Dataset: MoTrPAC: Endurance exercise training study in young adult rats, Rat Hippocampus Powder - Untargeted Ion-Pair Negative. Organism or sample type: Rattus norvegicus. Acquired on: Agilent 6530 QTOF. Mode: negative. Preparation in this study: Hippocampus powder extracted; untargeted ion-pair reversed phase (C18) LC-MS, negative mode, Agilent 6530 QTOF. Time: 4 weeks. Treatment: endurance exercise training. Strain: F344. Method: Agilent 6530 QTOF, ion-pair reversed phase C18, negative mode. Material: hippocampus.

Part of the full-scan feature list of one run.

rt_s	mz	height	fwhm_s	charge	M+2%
414	128.036	2.7e3	9	-	-
414	667.080	2.2e3	7	-	-
414	520.091	1.9e3	11	-	-
414	407.004	1.7e3	12	-	-
414	1190.256	1.5e3	5	-	-
415	129.020	3.0e3	8	-	-
415	612.065	3.0e3	9	-	-
415	1037.199	2.9e3	10	-	-
415	941.129	2.8e3	12	-	-
415	288.067	2.3e3	10	-	-
415	1140.769	2.0e3	7	2	-
415	1129.777	1.6e3	5	2	-
415	361.996	1.3e3	14	-	-
415	1151.764	1.2e3	7	2	-
416	1054.218	2.2e3	6	1	-
416	1070.183	2.1e3	8	-	-
416	746.038	1.5e3	8	-	-
416	458.063	1.3e3	12	-	-
416	1176.174	1.3e3	5	-	-
416	837.167	1.2e3	11	-	-
416	1171.180	1.2e3	5	-	-
416	57.035	1.1e3	9	-	-
416	861.075	1.1e3	13	-	-
417	747.134	4.8e3	8	1	-
417	552.044	4.4e3	9	1	-
417	749.088	3.2e3	14	-	-
417	936.199	2.0e3	6	-	-
417	805.140	1.9e3	14	-	-
417	473.990	1.9e3	11	-	-
417	875.090	1.9e3	8	1	-
417	360.087	1.8e3	9	-	-
417	585.981	1.7e3	6	-	-
417	1132.123	1.5e3	8	-	-
417	667.133	1.4e3	10	-	-
417	957.095	1.4e3	9	-	-
417	338.068	1.2e3	16	-	-
417	475.986	1.1e3	8	-	-
417	827.123	1.1e3	11	-	-
418	1031.990	4.3e3	12	1	-
418	456.019	3.7e3	10	-	-
